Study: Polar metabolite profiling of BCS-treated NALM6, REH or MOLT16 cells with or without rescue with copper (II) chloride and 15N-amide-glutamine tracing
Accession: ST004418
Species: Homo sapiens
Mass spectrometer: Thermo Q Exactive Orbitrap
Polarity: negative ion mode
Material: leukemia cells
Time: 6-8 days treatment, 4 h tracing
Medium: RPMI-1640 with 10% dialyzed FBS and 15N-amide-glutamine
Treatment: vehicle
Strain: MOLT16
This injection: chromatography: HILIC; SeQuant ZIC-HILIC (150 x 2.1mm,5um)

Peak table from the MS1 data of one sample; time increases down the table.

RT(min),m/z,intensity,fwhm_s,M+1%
8.87,131.000,1.5e5,6,-
8.89,284.042,3.5e5,12,9
8.90,165.099,5.5e5,9,-
8.90,121.031,4.2e5,31,-
8.90,252.034,3.2e5,13,-
8.90,428.095,2.0e5,15,-
8.90,109.042,1.7e5,22,-
8.90,174.014,1.6e5,15,-
8.90,248.078,1.4e5,15,-
8.90,465.106,1.4e5,18,-
8.91,438.095,3.5e5,12,-
8.92,371.020,2.3e6,18,15
8.92,383.065,1.2e6,18,17
8.92,262.057,9.5e5,27,-
8.92,382.081,5.9e5,12,13
8.92,380.065,4.9e5,19,-
8.92,287.041,4.6e5,20,-
8.92,191.038,3.9e5,15,-
8.92,381.049,3.3e5,11,-
8.92,193.036,3.1e5,16,-
8.92,156.014,3.1e5,25,-
8.92,110.026,2.9e5,26,-
8.92,367.069,2.8e5,10,-
8.92,98.025,2.5e5,29,-
8.92,142.016,2.3e5,25,-
8.92,123.010,2.1e5,19,-
8.92,409.080,1.7e5,9,-
8.92,350.042,1.6e5,7,-
8.92,139.025,1.4e5,15,-
8.94,439.091,1.4e6,10,-
8.94,291.073,1.6e6,28,-
8.94,377.054,5.3e5,9,-
8.94,378.068,4.0e5,14,-
8.94,159.031,3.5e5,16,-
8.94,137.037,2.5e5,18,-
8.94,92.048,2.4e5,12,-
8.94,381.085,2.4e5,11,-
8.94,185.988,2.2e5,23,-
8.94,229.036,2.1e5,17,-
8.94,168.055,1.8e5,10,-
8.94,199.171,1.8e5,23,-
8.94,271.058,1.8e5,15,-
8.94,167.006,1.6e5,25,-
8.94,376.058,1.5e5,9,-
8.94,317.050,1.5e5,18,-
8.94,379.089,1.4e5,26,-
8.94,82.030,1.4e5,10,-
8.97,151.005,1.3e6,15,10
8.97,212.076,1.2e6,34,12
8.97,320.063,8.9e5,49,-
8.97,255.993,4.1e5,10,-
8.97,338.064,3.0e5,10,-
8.97,141.021,2.9e5,25,-
8.97,143.109,2.8e5,28,-
8.97,364.070,2.7e5,20,22
8.97,440.094,2.5e5,9,29
8.97,276.073,2.3e5,34,-
8.97,86.025,2.1e5,29,-
8.97,256.237,1.8e5,20,-
8.97,212.003,1.6e5,12,-
8.97,171.043,1.6e5,16,-
8.99,334.078,2.6e6,18,14
8.99,377.085,2.8e5,20,-
8.99,138.021,1.8e6,42,-
8.99,168.014,1.7e6,13,-
8.99,169.993,5.1e5,34,-
8.99,419.065,3.9e5,9,16
8.99,321.081,3.5e5,15,-
8.99,138.987,3.5e5,26,-
8.99,133.042,2.5e5,12,-
8.99,155.001,2.5e5,10,-
8.99,167.000,2.3e5,12,-
8.99,81.046,2.0e5,23,-
8.99,229.987,1.7e5,3,-
8.99,259.978,1.5e5,20,-
8.99,229.047,1.4e5,11,-
8.99,121.013,1.4e5,7,-
9.01,335.063,8.0e5,15,-
9.02,343.042,1.2e6,18,-
9.02,124.000,4.4e5,32,-
9.02,168.044,3.7e5,12,-
9.02,563.949,3.7e5,19,-
9.02,154.064,2.7e5,18,-
9.02,172.027,2.7e5,25,-
9.02,266.088,1.8e5,14,-
9.02,110.993,1.7e5,25,-
9.02,93.035,1.4e5,26,-
9.04,435.079,2.0e6,22,21
9.04,401.057,3.9e5,14,-
9.04,465.070,3.7e5,11,-
9.04,395.047,1.9e5,12,-
9.04,383.047,1.9e6,9,15
9.04,346.056,5.0e5,11,-
9.04,379.033,3.9e5,9,9
9.04,408.060,3.6e5,9,-
9.04,165.021,3.4e5,26,-
9.04,345.028,2.9e5,13,-
9.04,445.044,2.0e5,8,-
9.04,377.073,1.9e5,13,-
9.04,149.037,1.6e5,10,-
9.04,106.997,1.5e5,12,-
9.04,140.037,1.4e5,23,-
9.07,363.038,8.9e5,12,10
9.07,409.044,4.9e5,9,18
9.07,144.032,3.9e5,16,-
9.07,383.986,3.3e5,10,21
9.07,126.021,2.4e5,22,-
9.07,333.028,2.2e5,10,-
9.07,362.042,2.1e5,13,-
9.07,406.044,1.8e5,6,-
9.07,294.994,1.5e5,7,-
9.07,408.047,1.3e5,10,-
9.09,540.055,1.3e6,10,16
9.09,245.031,2.3e6,16,-
9.09,391.033,1.6e6,9,-
9.09,102.020,5.9e5,23,-
9.09,390.037,4.9e5,10,-
9.09,405.029,3.4e5,7,20
9.09,96.978,2.6e5,26,-
9.09,118.016,2.3e5,26,-
9.09,151.053,2.2e5,10,-
9.09,471.026,1.9e5,6,-
9.09,407.064,1.7e5,15,-
9.11,349.059,2.2e6,6,14
9.11,317.033,5.3e5,7,16
9.11,348.063,5.1e5,6,-
9.11,461.075,2.1e5,16,-
9.12,89.025,1.9e6,10,-
9.12,76.970,6.4e5,31,-
9.12,145.063,5.6e5,7,-
9.12,390.049,5.3e5,8,17
9.12,264.073,5.0e5,11,16
9.12,396.971,3.4e5,7,-
9.12,278.999,3.3e5,6,-
9.12,207.016,2.9e5,4,-
9.12,280.068,2.7e5,23,-
9.12,389.053,2.5e5,7,-
9.12,421.063,2.3e5,10,44
9.12,350.976,2.0e5,4,-
9.12,367.077,2.0e5,10,-
9.12,316.036,1.7e5,4,-
9.12,409.008,1.6e5,6,-
9.12,448.079,1.6e5,8,-
9.12,479.086,1.5e5,7,-
9.12,343.030,1.5e5,7,-
9.12,290.052,1.5e5,9,-
9.12,340.061,1.4e5,10,-
9.13,347.043,7.0e5,6,-
9.13,429.049,2.7e5,8,-
9.13,344.074,1.9e5,6,-
9.14,128.050,1.8e6,16,-
9.14,203.021,1.2e6,19,-
9.14,387.039,9.3e5,7,20
9.14,189.005,8.6e5,7,-
9.14,449.075,7.8e5,7,15
9.14,199.037,7.2e5,7,-
9.14,361.023,5.1e5,6,-
9.14,363.057,4.3e5,7,-
9.14,246.034,3.2e5,12,-
9.14,392.037,2.5e5,10,-
9.14,370.060,2.5e5,4,-
9.14,391.012,2.0e5,6,-
9.14,259.978,1.9e5,4,-
9.14,407.084,1.9e5,4,-
9.14,290.089,1.8e5,17,-
9.16,838.136,2.3e6,9,39
9.16,201.022,8.3e5,7,-
9.16,350.050,8.0e5,4,-
9.16,88.988,7.1e5,25,-
9.16,341.073,7.0e5,8,6
9.16,263.041,4.7e5,15,-
9.16,386.042,4.5e5,4,-
9.16,432.129,4.0e5,9,-
9.16,394.052,3.9e5,4,-
9.16,333.068,3.8e5,13,-
9.16,380.056,3.5e5,4,-
9.16,309.916,3.4e5,4,-
9.16,344.045,3.3e5,4,-
9.16,346.047,3.1e5,6,-
9.16,394.064,3.1e5,4,-
9.16,441.089,3.0e5,9,-
9.18,440.106,1.6e5,14,-
9.19,175.043,2.8e6,4,-
9.19,128.037,2.6e6,9,-
9.19,393.079,7.0e5,9,9
9.19,377.043,6.3e5,8,-
9.19,468.099,4.1e5,4,-
9.19,520.094,2.8e5,4,-
9.21,454.158,1.7e5,17,-
9.21,608.161,1.6e5,17,-
9.21,300.040,1.5e5,10,-
9.21,392.065,1.5e6,4,-
9.21,72.993,1.2e6,6,-
9.21,379.052,1.1e6,12,-
9.21,124.009,1.0e6,10,-
9.21,332.076,9.9e5,42,-
9.21,117.010,8.8e5,6,-
9.21,407.013,7.6e5,6,-
9.21,275.042,4.2e5,4,-
9.24,351.041,2.4e6,6,-
9.24,231.063,1.1e6,12,-
9.24,365.037,1.0e6,14,-
9.24,353.993,7.6e5,4,-
9.24,310.079,4.7e5,4,-
9.24,303.466,4.5e5,4,-
9.26,389.014,1.7e6,23,-
9.26,131.036,1.6e6,23,-
9.26,217.047,1.6e6,10,-
9.26,157.016,1.4e6,13,-
9.26,571.054,9.9e5,4,-
9.26,234.992,7.7e5,20,-
9.26,361.023,5.0e5,4,-
9.28,375.003,1.9e6,19,-
9.28,373.028,9.2e5,14,-
9.28,374.054,9.1e5,22,-
9.28,550.062,5.4e5,15,-
9.30,647.139,1.6e5,12,35
9.31,570.998,1.3e6,10,-
9.31,347.044,1.3e6,10,-
9.31,83.014,1.1e6,20,-
9.31,363.039,1.1e6,4,-
9.31,364.991,7.5e5,4,-
9.31,397.964,7.0e5,4,-
9.31,496.096,6.9e5,4,-
9.31,390.050,6.8e5,4,-
9.31,283.265,5.5e5,4,-
9.31,348.059,4.9e5,4,-
9.31,375.015,4.9e5,19,-
9.33,350.881,1.8e5,13,-
9.33,406.009,2.3e6,36,-
9.33,176.021,2.3e6,7,-
9.33,152.990,9.0e5,13,-
9.33,274.057,7.1e5,7,-
9.33,242.177,5.3e5,4,-
9.33,362.037,4.6e5,4,-
9.33,517.143,4.2e5,4,-
9.35,396.971,2.7e5,9,-
9.35,391.069,2.0e5,39,-
9.35,572.002,1.7e5,20,-
9.35,380.065,1.4e5,6,-
9.36,73.029,1.3e6,16,-
9.36,88.012,9.1e5,12,-
9.36,535.076,6.2e5,23,-
9.36,372.032,4.7e5,4,-
9.36,503.081,4.0e5,4,-
9.38,437.021,7.1e5,22,14
9.38,335.043,6.8e5,7,9
9.38,608.943,1.7e5,20,-
9.38,359.067,1.5e5,25,-
9.38,437.106,1.5e5,13,-
9.38,253.003,2.1e6,19,-
9.38,131.048,1.7e6,13,-
9.38,393.014,7.9e5,24,-
9.38,382.063,5.6e5,4,-
9.38,391.089,5.3e5,22,-
9.38,346.043,5.3e5,6,-
9.38,423.078,5.2e5,9,-
9.38,351.231,4.6e5,7,-
9.38,265.021,4.2e5,4,-
9.38,390.017,3.6e5,10,-
9.40,549.059,1.2e6,20,-
9.40,565.036,1.7e5,22,-
9.40,445.092,1.4e5,12,38
9.41,170.011,1.8e6,12,-
9.41,176.091,1.2e6,9,-
9.41,607.940,1.0e6,17,-
9.41,376.006,4.1e5,14,-
9.42,543.061,1.5e5,28,-
9.43,117.010,1.2e6,13,-
9.43,73.030,1.1e6,9,-
9.43,272.089,9.6e5,44,-
9.43,459.088,5.4e5,9,-
9.43,303.466,4.8e5,4,-
9.43,341.110,4.2e5,6,-
9.45,557.058,1.4e5,26,-
9.45,157.015,1.2e6,4,-
9.45,351.080,9.8e5,4,-
9.45,327.048,8.1e5,12,-
9.45,351.092,5.4e5,3,-
9.45,431.094,5.0e5,6,-
9.48,345.058,1.9e6,19,20
9.48,337.090,8.0e5,9,-
9.48,291.073,4.8e5,13,-
9.48,373.058,4.2e5,7,-
9.48,309.047,3.4e5,4,-
9.48,469.084,3.2e5,4,-
9.50,339.057,1.1e6,48,-
9.50,468.100,9.1e5,6,8
9.50,229.047,5.8e5,5,-
9.50,490.084,4.4e5,6,-
9.50,372.031,4.1e5,4,-
9.50,406.081,4.1e5,4,-
9.50,254.992,4.0e5,4,-
9.50,396.971,4.0e5,25,-
9.50,293.071,3.4e5,6,-
9.53,293.052,4.9e5,23,-
9.53,265.020,4.1e5,10,-
9.53,389.084,4.0e5,10,-
9.53,353.993,3.4e5,4,-
9.53,255.063,3.1e5,4,-
9.53,447.059,3.0e5,13,-
9.53,362.052,2.8e5,10,-
9.53,383.065,2.2e5,3,-
9.55,534.124,2.6e6,9,18
9.55,292.068,1.7e6,13,-
9.55,247.046,1.4e6,16,-
9.55,389.034,7.7e5,16,-
9.55,461.075,6.6e5,28,24
9.55,88.012,5.1e5,15,-
9.55,381.982,2.7e5,40,-
9.55,390.999,2.6e5,12,-
9.55,467.117,2.6e5,6,-
9.55,273.073,2.5e5,7,-
9.55,488.073,2.5e5,9,-
9.55,551.071,2.4e5,13,-
9.55,348.047,2.2e5,4,-
9.55,366.040,2.2e5,4,-
9.55,377.073,2.2e5,4,-
9.55,373.068,1.6e5,4,-
9.57,262.057,4.5e5,9,-
9.57,321.047,1.8e6,24,14
9.57,367.069,1.0e6,6,-
9.57,317.032,7.8e5,10,-
9.57,367.036,7.8e5,4,-
9.57,359.060,6.4e5,4,-
9.57,489.070,6.0e5,15,-
9.57,155.000,5.6e5,13,-
9.57,367.076,4.9e5,4,-
9.57,165.021,4.3e5,7,-
9.57,162.042,3.8e5,32,-
9.57,102.020,3.5e5,29,-
9.57,322.078,2.8e5,13,-
9.57,389.052,2.6e5,6,-
9.57,242.068,2.2e5,13,-
9.57,535.028,2.0e5,29,17
9.57,319.030,1.9e5,4,-
9.57,332.062,1.8e5,12,-
9.57,450.090,1.7e5,31,-
9.57,230.067,1.6e5,3,-
9.57,333.046,1.5e5,4,-
9.57,366.971,1.5e5,6,-
9.57,460.079,1.4e5,27,-
9.57,336.057,1.4e5,4,-
9.57,314.052,1.4e5,15,-
9.59,249.062,2.4e5,12,-
9.59,407.045,1.4e5,22,-
9.60,386.066,1.4e6,20,31
9.60,410.103,2.6e5,12,-
9.60,276.073,2.6e5,12,-
9.60,259.046,2.5e5,9,-
9.60,139.005,2.5e5,15,-
9.60,321.083,2.4e5,13,-
9.60,379.089,2.2e5,15,-
9.60,507.081,2.2e5,25,-
9.60,335.077,2.2e5,4,-
9.60,259.058,1.9e5,4,-
9.60,412.063,1.8e5,7,-
9.60,248.050,1.7e5,9,-
9.60,281.052,1.7e5,6,-
9.60,427.074,1.5e5,10,-
9.62,325.067,1.4e5,6,-
9.62,376.041,1.4e6,31,28
9.62,102.057,1.2e6,12,-
9.62,161.011,8.9e5,69,-
9.62,344.060,7.4e5,10,-
9.62,319.079,5.6e5,35,-
9.62,147.045,5.3e5,10,-
9.62,327.034,4.1e5,15,-
9.62,108.044,3.2e5,9,-
9.62,231.052,3.1e5,17,-
9.62,367.028,2.8e5,7,-
9.62,251.042,2.4e5,17,-
9.62,344.049,2.3e5,7,-
9.62,242.081,1.9e5,4,-
9.62,523.076,1.7e5,15,-
9.62,407.084,1.6e5,13,-
9.62,351.040,1.6e5,12,-
9.62,137.037,1.6e5,9,-
9.62,315.082,1.6e5,7,-
9.62,465.071,1.5e5,17,-
9.62,422.004,1.5e5,3,-
9.64,550.119,8.7e5,10,-
9.64,390.081,8.1e5,12,-
9.65,96.970,2.5e6,17,-
9.65,152.061,1.6e6,12,-
9.65,229.977,1.5e6,16,-
9.65,104.036,1.4e6,13,-
9.65,427.054,1.0e6,10,19
9.65,392.053,9.7e5,25,-
9.65,74.025,9.4e5,13,-
9.65,168.029,8.6e5,10,-
9.65,408.060,8.3e5,10,-
9.65,208.047,5.8e5,10,-
9.65,278.999,4.1e5,25,-
9.65,168.045,4.0e5,10,-
9.65,135.058,4.0e5,36,-
9.65,185.988,3.6e5,16,-
9.65,136.042,3.0e5,7,-
9.65,329.113,2.5e5,9,-
9.65,426.071,2.5e5,10,-
